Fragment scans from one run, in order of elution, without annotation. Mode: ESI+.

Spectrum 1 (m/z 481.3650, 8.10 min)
above 50% of base peak: 85.0302 / 145.0487 / 239.1440 / 435.3637 / 464.3988 / 481.3670 | 15-50%: 85.1018 / 89.0622 / 133.0859 / 167.0732 / 180.0933 / 231.1005 / 267.1514 / 278.8971 / 319.7961 / 327.7369 / 337.1134 / 365.9601 / 427.3619 / 443.4099 / 463.3962 / 466.3887

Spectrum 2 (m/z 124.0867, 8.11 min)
above 50% of base peak: 124.0869 | 15-50%: 88.0296

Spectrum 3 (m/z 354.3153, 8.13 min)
above 50% of base peak: 90.9804 / 149.0891 / 249.2243 / 331.2993 | 15-50%: 117.0727 / 120.9940 / 148.0423 / 218.9202 / 242.8972 / 271.1364 / 295.0873 / 295.2752 / 313.2894 / 332.3050 / 334.7083 / 349.3145 / 350.2955 / 350.3662

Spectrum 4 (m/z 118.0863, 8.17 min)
above 50% of base peak: 118.0859 | below 15%: 118.3107 / 118.4794 / 118.5776

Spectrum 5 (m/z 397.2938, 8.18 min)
above 50% of base peak: 397.2928 | 15-50%: 133.9819 / 135.0009 / 139.8245 / 142.9661 / 145.0104 / 187.0067 / 226.9429 / 228.8756 / 257.1162 / 266.8006 / 327.2261 / 332.8093 / 349.2437 / 352.3975 / 356.7059 / 362.8181 / 380.3020 / 380.8993 / 382.4037 / 395.0184 | below 15%: 369.8418

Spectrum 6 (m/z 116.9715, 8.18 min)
above 50% of base peak: 115.9656 / 117.0707

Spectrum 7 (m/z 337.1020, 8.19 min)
above 50% of base peak: 337.1022 | 15-50%: 101.0580 / 151.0985 / 267.9253 / 278.9004 / 289.9062 / 294.9169

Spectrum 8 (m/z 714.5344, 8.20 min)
above 50% of base peak: 714.5383 | 15-50%: 302.8145 / 323.1467 / 465.1662 / 585.8400 / 626.4374 / 697.5438 / 706.4398 / 711.9191 | below 15%: 113.1380 / 133.0929 / 178.1114 / 182.8974 / 227.2066 / 282.8218 / 283.1461 / 374.3400 / 400.7604 / 578.5634 / 625.0848 / 650.0460 / 691.0798

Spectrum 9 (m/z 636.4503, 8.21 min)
above 50% of base peak: 102.0638 / 177.1125 / 184.8934 / 273.1734 / 632.7674 | 15-50%: 162.9973 / 175.0997 / 178.1697 / 183.1260 / 222.9150 / 251.1648 / 297.1883 / 380.1510 / 415.2558 / 463.8123 / 470.3686 / 477.8266 / 541.3908 / 581.4935 / 591.7200 / 606.1694 / 633.3676

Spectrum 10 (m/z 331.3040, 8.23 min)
above 50% of base peak: 101.0621 / 107.0457 / 113.0767 / 125.0286 / 149.0631 / 168.0409 / 213.1961 / 251.2720 / 310.8584 | 15-50%: 136.0749 / 143.9568 / 173.1062 / 175.1103 / 236.2454 / 259.1862 / 277.8492 / 302.8284 / 329.1898

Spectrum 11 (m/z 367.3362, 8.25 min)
above 50% of base peak: 367.3409 | 15-50%: 92.9691 / 97.1007 / 121.1146 / 129.0668 / 159.1209 / 160.1194 / 174.1278 / 177.1656 / 184.8885 / 187.1510 / 189.1662 / 199.1501 / 200.8777 / 233.2302 / 247.2422 / 270.2245 / 273.2475 / 301.2910 / 324.0088 / 365.1510 / 365.2193

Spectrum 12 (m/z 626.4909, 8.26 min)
above 50% of base peak: 626.4836 | 15-50%: 133.0850 / 133.1005 / 149.1331 / 150.9863 / 198.9410 / 205.1063 / 211.0421 / 216.9190 / 242.1331 / 268.8635 / 292.9439 / 317.2101 / 318.2235 / 352.8011 / 355.0787 / 371.2198 / 567.6466 / 582.4678 / 599.3807 / 619.3975 / 623.4015

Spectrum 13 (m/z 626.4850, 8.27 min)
above 50% of base peak: 626.4838 | 15-50%: 85.0707 / 124.0751 / 133.0884 / 135.1050 / 177.1153 / 181.9498 / 184.8871 / 218.9145 / 263.1829 / 286.8346 / 314.2688 / 399.2260 / 409.2982 / 458.8570 / 474.7726 / 490.8687 / 581.4603 / 608.4037 / 610.4771 / 618.1414 / 621.4028

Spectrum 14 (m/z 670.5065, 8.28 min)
above 50% of base peak: 97.0987 / 101.0741 / 113.1296 / 205.1262 / 282.8888 / 561.6803 / 670.5096 | 15-50%: 172.0225 / 184.8898 / 223.1497 / 273.1868 / 283.2634 / 300.8598 / 329.9002 / 354.9026 / 358.1646 / 416.0991 / 448.2880 / 502.3468 / 513.3764 / 659.4774 / 667.5013

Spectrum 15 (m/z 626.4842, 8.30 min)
above 50% of base peak: 626.4882 | 15-50%: 90.9786 / 103.0482 / 135.1049 / 167.1041 / 216.9188 / 232.9114 / 271.2809 / 293.9722 / 295.0994 / 310.0877 / 315.2832 / 328.2304 / 365.1355 / 396.3116 / 460.7904 / 468.8221 / 495.3092 / 516.6696 / 541.6916 / 562.6981 / 624.0962

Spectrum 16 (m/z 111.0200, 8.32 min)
above 50% of base peak: 95.0643 / 98.0058 / 109.0148 / 111.0228

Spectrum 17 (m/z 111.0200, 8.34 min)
above 50% of base peak: 97.0197 / 98.0078 / 100.0235 / 109.0190 / 111.0187 | 15-50%: 100.0096

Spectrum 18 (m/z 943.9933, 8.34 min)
above 50% of base peak: 710.9174 / 943.9905 | 15-50%: 99.0774 / 184.8871 / 218.0770 / 219.1557 / 283.2701 / 311.0022 / 418.6821 / 452.6845 / 462.7215 / 577.7320 / 579.8029 / 615.0807 / 656.7540 / 723.4227 / 765.2456 / 795.5326 / 855.6820 / 920.0060 / 941.3289 / 941.8840

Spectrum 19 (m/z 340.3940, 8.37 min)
above 50% of base peak: 340.3965 | 15-50%: 130.0895 / 132.9897 / 163.0786 / 223.0931 / 265.2573 / 301.0355 / 301.8431 / 338.1034 / 338.3410 | below 15%: 298.8114

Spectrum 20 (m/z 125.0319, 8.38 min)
above 50% of base peak: 124.0867 / 125.0820 | 15-50%: 125.0290 / 125.0468 / 125.1068

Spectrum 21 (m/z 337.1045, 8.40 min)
above 50% of base peak: 337.1045 | 15-50%: 151.1035 / 168.0356 / 335.1855 | below 15%: 302.8214

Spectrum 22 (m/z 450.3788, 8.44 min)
above 50% of base peak: 195.1189 / 405.3582 / 406.3552 / 450.3782 | 15-50%: 90.9767 / 133.0906 / 168.0356 / 170.9992 / 177.0887 / 196.9997 / 256.8199 / 284.8278 / 317.9183 / 337.0988 / 346.7887 / 388.7886 / 393.0414 / 393.8892 / 433.3417 / 434.3524 / 435.3801 / 448.3255

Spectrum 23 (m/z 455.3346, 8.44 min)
above 50% of base peak: 455.3299 | 15-50%: 127.1474 / 211.1978 / 249.9218 / 267.1482 / 334.8142 / 354.3408 / 403.0957 / 404.1262 / 438.7965 | below 15%: 80.9449 / 216.9246 / 234.0291 / 371.9629

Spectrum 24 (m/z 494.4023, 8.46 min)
above 50% of base peak: 89.0566 / 125.0312 / 133.0860 / 209.1545 / 223.1525 / 242.8480 / 244.8441 / 245.8436 / 271.2579 / 276.8029 / 283.1729 / 288.9526 / 298.2447 / 320.9099 / 338.1034 / 347.7928 / 370.7830 / 468.8350 / 477.3814 / 477.4312 | 15-50%: 183.2121 / 266.8851

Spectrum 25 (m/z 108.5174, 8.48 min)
above 50% of base peak: 108.5207 | 15-50%: 98.0097 / 99.5153

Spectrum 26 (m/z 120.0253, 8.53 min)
above 50% of base peak: 108.5163 / 109.5136 / 117.5316 | 15-50%: 99.5132 / 109.0170

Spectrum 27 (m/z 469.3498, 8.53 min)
above 50% of base peak: 469.3462 | 15-50%: 115.0726 / 247.9116 / 250.1452 / 264.8400 / 268.8211 / 285.8120 / 298.8804 / 309.2867 / 321.8474 / 334.8182 / 337.1065 / 342.2137 / 349.3370 / 408.7475 / 415.2925 / 420.8041 / 432.8167 / 435.3971 / 466.3721 / 467.8243 | below 15%: 89.0623

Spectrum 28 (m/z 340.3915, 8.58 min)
above 50% of base peak: 80.9449 / 190.9200 / 240.2341 / 250.1638 / 256.9250 / 297.1573 / 317.7872 / 338.1179 | 15-50%: 191.9018 / 271.7328 | below 15%: 240.9464

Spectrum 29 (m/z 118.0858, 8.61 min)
above 50% of base peak: 118.0870 | 15-50%: 99.9480 / 109.7883

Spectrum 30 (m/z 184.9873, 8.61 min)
above 50% of base peak: 117.9867 / 179.9847 | 15-50%: 116.9697 / 125.0268 / 125.1090 / 132.9691 / 143.9553 / 165.9881 / 181.9792 | below 15%: 123.1313 / 134.9709 / 142.9899 / 161.9686

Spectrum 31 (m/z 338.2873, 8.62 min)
above 50% of base peak: 320.2870 / 338.2898 | 15-50%: 104.9885 / 179.0730 / 184.8863 / 190.8952 / 192.9663 / 201.0409 / 226.9459 / 271.8541 / 320.1980 / 336.1833

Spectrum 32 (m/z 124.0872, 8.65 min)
above 50% of base peak: 124.0869 | below 15%: 97.0790

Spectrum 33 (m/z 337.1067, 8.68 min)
above 50% of base peak: 268.2636 / 335.2106 / 337.1074 | 15-50%: 125.0933 / 139.1037 / 149.1352 / 184.8840 / 217.0855 / 217.1558 / 218.8641 / 232.2199 / 254.2493 / 256.2657 / 267.2519 / 280.2065 / 303.3021 / 303.3263 / 307.9102 / 309.3037 / 315.9079 / 321.3148 / 322.3178

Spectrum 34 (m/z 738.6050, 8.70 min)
above 50% of base peak: 141.9696 / 145.1222 / 146.1234 / 217.1796 / 218.1810 / 289.2445 / 413.2678 / 465.8310 / 721.5776 / 738.6077 | 15-50%: 101.0600 / 117.0909 / 240.0740 / 269.1861 / 284.7934 / 347.2295 / 367.3306 / 432.8329 / 500.7527 / 650.5530 / 650.6544 / 722.5759

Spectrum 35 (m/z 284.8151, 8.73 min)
above 50% of base peak: 147.0019 / 184.8844 / 192.8698 / 210.8832 / 215.8866 / 216.9775 / 222.8617 / 233.9010 / 235.9003 / 239.9910 / 251.2342 / 251.9216 / 263.8929 / 266.2874 | 15-50%: 220.8689 / 226.9521

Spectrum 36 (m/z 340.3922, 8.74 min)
above 50% of base peak: 340.3947 | 15-50%: 83.8812 / 165.0955 / 184.8898 / 213.0801 / 320.0845 | below 15%: 142.0360 / 228.8909 / 242.0125 / 301.1944 / 323.1434 / 338.0269 / 338.3669

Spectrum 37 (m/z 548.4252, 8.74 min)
above 50% of base peak: 115.1136 / 117.1117 / 173.1481 / 214.1563 / 243.1767 / 496.3985 | 15-50%: 133.9659 / 150.9350 / 157.1200 / 174.1593 / 216.9190 / 226.9551 / 272.2019 / 283.2701 / 300.8771 / 340.7884 / 347.2727 / 385.8235 / 409.7368 / 480.3986 / 480.6688 / 481.3882

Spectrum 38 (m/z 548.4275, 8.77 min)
above 50% of base peak: 145.1039 / 173.1689 / 175.1339 / 262.8571 | 15-50%: 115.0853 / 115.1109 / 117.0891 / 134.0924 / 139.0500 / 157.1000 / 184.8883 / 210.8860 / 214.1579 / 243.1759 / 249.2153 / 284.8145 / 307.2495 / 327.7660 / 414.7172 / 468.2800 / 529.5182 / 542.3859

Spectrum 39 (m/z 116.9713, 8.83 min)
above 50% of base peak: 96.9536

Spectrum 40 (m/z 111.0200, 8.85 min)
above 50% of base peak: 97.0090 / 100.0121 / 106.0120 / 109.0168 / 111.0164 | 15-50%: 99.1069 | below 15%: 98.9685 / 99.8684

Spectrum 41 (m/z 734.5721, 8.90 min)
above 50% of base peak: 191.0738 / 264.2683 / 291.2177 / 343.9218 / 389.0591 / 400.8000 / 518.5010 / 546.6454 / 554.6442 / 572.5256 / 573.5242 / 682.1304 | 15-50%: 117.0901 / 164.9166 / 226.9548 / 282.2766 / 286.8410 / 300.2874 / 326.8774 / 336.7631 / 368.7263 / 395.2357

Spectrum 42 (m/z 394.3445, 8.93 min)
above 50% of base peak: 394.3451 | 15-50%: 184.8815 / 197.1253 / 228.1184 / 242.8542 / 250.1733 / 251.1616 / 314.1969 / 322.2596 / 323.3361 / 324.2554 / 391.0969 | below 15%: 90.9862 / 91.9826 / 236.1384 / 240.8817 / 272.8186 / 272.9204 / 307.8059 / 323.2610 / 346.7924 / 377.3279

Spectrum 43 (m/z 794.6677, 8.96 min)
above 50% of base peak: 255.2367 / 269.2475 | 15-50%: 127.1496 / 133.0858 / 141.1677 / 211.0390 / 234.1873 / 283.2705 / 284.2612 / 284.8161 / 317.8652 / 336.2017 / 343.2108 / 403.3274 / 403.9624 / 424.8220 / 500.1034 / 516.6288 / 522.6286 / 524.1385 / 626.6216 / 746.7487

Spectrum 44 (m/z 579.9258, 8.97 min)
above 50% of base peak: 115.1096 / 160.9859 / 173.1517 / 231.1935 / 243.1759 / 272.1985 / 577.4764 | 15-50%: 81.0326 / 175.1365 / 195.1653 / 216.9540 / 233.1754 / 243.2354 / 271.1565 / 284.8916 / 302.8179 / 330.7418 / 333.1903 / 538.4207 / 543.3909 / 569.9362 / 578.4104

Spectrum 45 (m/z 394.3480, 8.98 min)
above 50% of base peak: 250.1513 / 322.2550 / 394.3441 | 15-50%: 90.9786 / 150.0228 / 158.9656 / 168.0356 / 184.8842 / 222.1262 / 251.1653 / 296.8320 / 299.8330 / 323.2596 / 330.8250 / 337.1318 / 349.1807 / 367.1973 / 378.3044 / 392.8327 | below 15%: 162.9085 / 281.9131 / 324.2662

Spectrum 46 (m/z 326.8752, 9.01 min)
above 50% of base peak: 158.9610 | 15-50%: 90.9758 / 101.0581 / 117.0880 / 118.0926 / 120.9374 / 121.1014 / 135.0033 / 162.9060 / 176.9697 / 190.8981 / 192.8753 / 194.1585 / 194.9237 / 206.9924 / 250.1199 / 261.9026 / 264.8333 / 267.1548 / 279.9111 / 280.8928 / 325.1869

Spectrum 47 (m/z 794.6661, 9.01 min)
above 50% of base peak: 255.2345 / 283.2644 / 794.6675 | 15-50%: 123.0914 / 133.0836 / 159.0544 / 171.1317 / 177.1150 / 255.2896 / 256.2302 / 269.2418 / 284.2643 / 285.2807 / 337.0913 / 467.9913 / 570.6335 / 639.6513 / 675.8467 / 729.0306 / 745.5696 / 786.5464 / 792.6540

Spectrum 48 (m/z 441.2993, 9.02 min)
above 50% of base peak: 185.8910 / 338.2932 / 397.7495 / 441.2983 | 15-50%: 86.0949 / 97.0711 / 162.9058 / 184.8841 / 190.8979 / 238.9017 / 268.1757 / 289.9061 / 300.8283 / 302.8246 / 315.1558 / 317.9075 / 324.8067 / 346.7815 / 352.8042 / 369.3104 / 394.7653 / 418.7628

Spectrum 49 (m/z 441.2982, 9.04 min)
above 50% of base peak: 441.3025 | 15-50%: 129.0575 / 140.1020 / 162.9033 / 191.1809 / 208.9071 / 235.1159 / 271.1791 / 316.1695 / 346.7921 / 421.8521 / 439.3502 | below 15%: 132.9896 / 174.1433 / 184.8922 / 190.9033 / 248.9263 / 275.9962 / 304.8204 / 306.8965 / 324.7959 / 425.3134

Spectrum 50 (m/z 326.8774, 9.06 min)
above 50% of base peak: 90.9775 / 158.9654 | 15-50%: 77.9785 / 142.9042 / 150.9592 / 158.9825 / 163.1190 / 184.9084 / 190.9006 / 194.8680 / 210.8800 / 228.8967 / 235.9194 / 240.0368 / 245.8746 / 264.8917 / 279.8984 / 280.8225 / 280.9050 / 286.0838 / 286.9135 / 325.2152

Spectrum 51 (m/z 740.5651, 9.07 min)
above 50% of base peak: 740.5591 | 15-50%: 104.0982 / 151.0178 / 174.1275 / 284.8109 / 288.8848 / 307.2095 / 309.0940 / 309.2792 / 310.2869 / 323.8973 / 334.1886 / 353.2636 / 363.7120 / 400.8714 / 405.2416 / 475.1271 / 564.3587 / 612.8779 / 615.5680 / 661.9547 / 701.6918

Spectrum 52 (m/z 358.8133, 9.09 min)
above 50% of base peak: 190.9044 / 242.9034 / 276.0456 / 333.9559 | 15-50%: 163.0758 / 180.9184 / 184.8858 / 202.8543 / 229.0829 / 253.9065 / 307.1536 / 310.8367 / 311.8294 / 313.0558 / 327.8769 / 337.2115 / 338.3442 / 345.4199 / 351.7108 / 357.1487 / 357.2614 | below 15%: 289.9025

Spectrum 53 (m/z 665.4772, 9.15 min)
above 50% of base peak: 173.1557 / 327.9210 / 352.7974 / 495.2704 / 663.4553 | 15-50%: 186.1218 / 240.9035 / 243.1798 / 285.8625 / 291.2690 / 323.0005 / 330.2506 / 359.2490 / 378.2700 / 433.8638 / 447.2827 / 452.7267 / 506.6857 / 551.4706 / 584.6142 / 621.4079 / 622.4193

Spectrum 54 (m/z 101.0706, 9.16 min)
above 50% of base peak: 101.0706 | 15-50%: 100.0752

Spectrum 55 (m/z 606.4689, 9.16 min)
above 50% of base peak: 115.1084 / 117.0880 / 173.1503 / 184.8942 / 233.1744 / 243.1723 / 255.2290 / 299.2462 / 429.2958 | 15-50%: 81.0308 / 174.1539 / 206.1409 / 214.1542 / 261.2063 / 269.7162 / 272.1985 / 298.7440 / 330.2359 / 447.3707 / 600.9193 / 603.3945 / 604.5742

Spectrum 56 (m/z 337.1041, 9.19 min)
above 50% of base peak: 337.1044 | 15-50%: 116.9933 / 134.9986 / 151.0985 / 160.0992 / 162.9770 / 168.0408 / 202.9027 / 269.8649 / 293.9585 / 335.1854 | below 15%: 92.0493 / 231.9294 / 308.9055 / 325.8396 / 325.8826 / 327.0212

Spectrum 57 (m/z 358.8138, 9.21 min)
above 50% of base peak: 137.1344 / 163.0736 / 190.9025 / 209.1115 | 15-50%: 159.0095 / 162.9086 / 184.8924 / 188.9011 / 190.9311 / 208.9161 / 218.9203 / 244.8473 / 278.7015 / 288.8278 / 314.7611 / 324.8107 / 357.2509 / 357.2884 | below 15%: 203.1040

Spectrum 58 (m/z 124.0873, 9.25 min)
above 50% of base peak: 124.0870 | below 15%: 78.9489

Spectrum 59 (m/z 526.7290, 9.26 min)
above 50% of base peak: 184.8899 / 184.9927 / 190.8996 / 211.0364 / 289.1626 / 447.7288 | 15-50%: 83.0204 / 120.9878 / 141.1608 / 142.9384 / 162.8047 / 175.0368 / 208.9174 / 252.8708 / 260.8919 / 312.9407 / 313.2678 / 344.7784 / 346.7930 / 415.7670 / 442.7580 / 459.9636

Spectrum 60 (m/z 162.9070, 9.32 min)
above 50% of base peak: 116.9676 / 162.9084 | 15-50%: 136.0864

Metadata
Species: Homo sapiens
MS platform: maXis
Treatment: personal products before study
Method: C18 positive ESI, maXis Q-TOF
Time: week 0.5
Material: skin swab, Armpit
Clinical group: healthy
Title: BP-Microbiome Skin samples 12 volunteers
